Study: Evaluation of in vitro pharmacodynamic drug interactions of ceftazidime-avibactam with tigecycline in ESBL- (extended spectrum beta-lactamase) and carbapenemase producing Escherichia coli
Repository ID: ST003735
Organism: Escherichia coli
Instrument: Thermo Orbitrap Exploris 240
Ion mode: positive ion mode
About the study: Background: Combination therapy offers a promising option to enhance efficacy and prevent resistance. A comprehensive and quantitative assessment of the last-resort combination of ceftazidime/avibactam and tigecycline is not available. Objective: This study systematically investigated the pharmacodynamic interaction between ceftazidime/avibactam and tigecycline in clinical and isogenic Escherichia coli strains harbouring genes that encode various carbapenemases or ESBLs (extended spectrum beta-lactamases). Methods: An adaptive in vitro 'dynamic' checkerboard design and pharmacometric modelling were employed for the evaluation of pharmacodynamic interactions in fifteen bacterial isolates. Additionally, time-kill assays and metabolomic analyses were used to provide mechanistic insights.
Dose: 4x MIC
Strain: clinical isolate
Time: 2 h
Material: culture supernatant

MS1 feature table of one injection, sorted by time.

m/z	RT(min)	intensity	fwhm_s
262.1397	14.24	1.4e6	6
532.2724	14.24	7.0e5	7
84.0806	14.25	1.5e6	6
173.1284	14.27	2.8e6	6
192.0866	14.27	1.7e6	21
609.2609	14.27	1.6e6	5
719.3665	14.27	1.6e6	13
573.2987	14.28	1.8e6	7
84.0807	14.30	1.4e6	17
74.0599	14.30	8.9e5	18
186.1236	14.30	5.9e5	5
163.1076	14.31	4.3e6	6
72.0807	14.31	2.4e6	6
333.1879	14.31	1.2e6	6
318.2134	14.31	1.0e6	6
145.0971	14.31	7.0e5	7
347.1924	14.31	6.8e5	9
222.6557	14.31	6.7e5	11
529.7408	14.31	6.3e5	8
338.1822	14.33	3.6e6	5
90.0549	14.33	3.2e6	10
261.1557	14.33	1.3e6	5
258.1448	14.34	2.5e6	6
494.3084	14.34	8.0e5	12
570.7853	14.36	8.9e5	12
377.2030	14.36	6.5e5	8
297.0481	14.37	3.0e6	9
285.1655	14.37	2.1e6	7
275.2076	14.37	9.0e5	17
72.0807	14.39	2.4e6	5
328.0631	14.40	1.3e6	5
668.9931	14.40	1.2e6	17
310.1760	14.42	3.3e6	6
652.8202	14.42	1.1e6	10
392.1665	14.42	7.6e5	7
699.8514	14.43	9.0e5	12
72.0807	14.45	5.0e6	4
447.2308	14.45	1.3e6	6
591.3081	14.45	6.0e5	18
519.2308	14.45	5.8e5	10
150.0582	14.47	2.8e6	64
510.7462	14.47	6.5e5	7
269.1607	14.47	6.5e5	16
191.1198	14.47	6.2e5	5
263.1480	14.47	5.8e5	6
613.3294	14.47	5.8e5	12
190.6182	14.48	3.3e6	4
120.0654	14.48	2.4e6	109
322.7080	14.48	1.8e6	7
360.1988	14.50	2.8e6	7
391.1936	14.50	2.5e6	8
89.1072	14.50	1.6e6	4
319.1722	14.50	1.2e6	6
90.0548	14.51	3.0e6	4
590.8065	14.51	1.4e6	11
70.0650	14.53	3.4e6	54
397.2419	14.54	8.2e5	7
89.1072	14.56	2.6e6	6
208.6526	14.57	5.0e6	10
314.0981	14.57	3.2e6	10
551.3031	14.57	2.7e6	6
277.1525	14.57	1.6e6	6
251.1664	14.57	1.1e6	6
259.1288	14.57	9.8e5	7
313.1393	14.57	8.6e5	10
298.1371	14.57	6.2e5	8
84.0792	14.57	6.0e5	7
305.1586	14.59	1.7e6	7
422.1433	14.59	6.1e5	13
291.1186	14.61	6.5e5	6
90.0549	14.62	3.2e6	12
531.3247	14.62	1.3e6	14
118.0862	14.64	3.4e6	10
222.6557	14.64	9.5e5	7
218.1499	14.65	5.4e6	5
639.8124	14.65	1.0e6	12
276.1661	14.67	3.1e6	6
216.1342	14.67	1.4e6	6
235.1419	14.67	9.4e5	6
240.0502	14.67	7.3e5	9
363.1874	14.68	8.3e5	6
257.0533	14.68	7.6e5	8
156.0766	14.70	1.0e6	93
225.1445	14.70	6.0e5	7
118.0862	14.71	3.6e6	4
291.1661	14.71	1.1e6	7
333.1768	14.71	6.1e5	7
130.0861	14.73	2.5e6	6
494.2462	14.73	9.0e5	12
828.4021	14.73	8.8e5	14
192.0866	14.73	7.7e5	65
266.1661	14.74	1.5e6	17
427.0952	14.74	1.3e6	6
503.3186	14.74	8.4e5	8
402.2096	14.74	6.5e5	8
287.0638	14.76	7.9e5	8
510.2162	14.76	7.2e5	6
275.1714	14.77	3.5e6	6
303.1774	14.77	2.5e6	6
74.0599	14.77	8.6e5	38
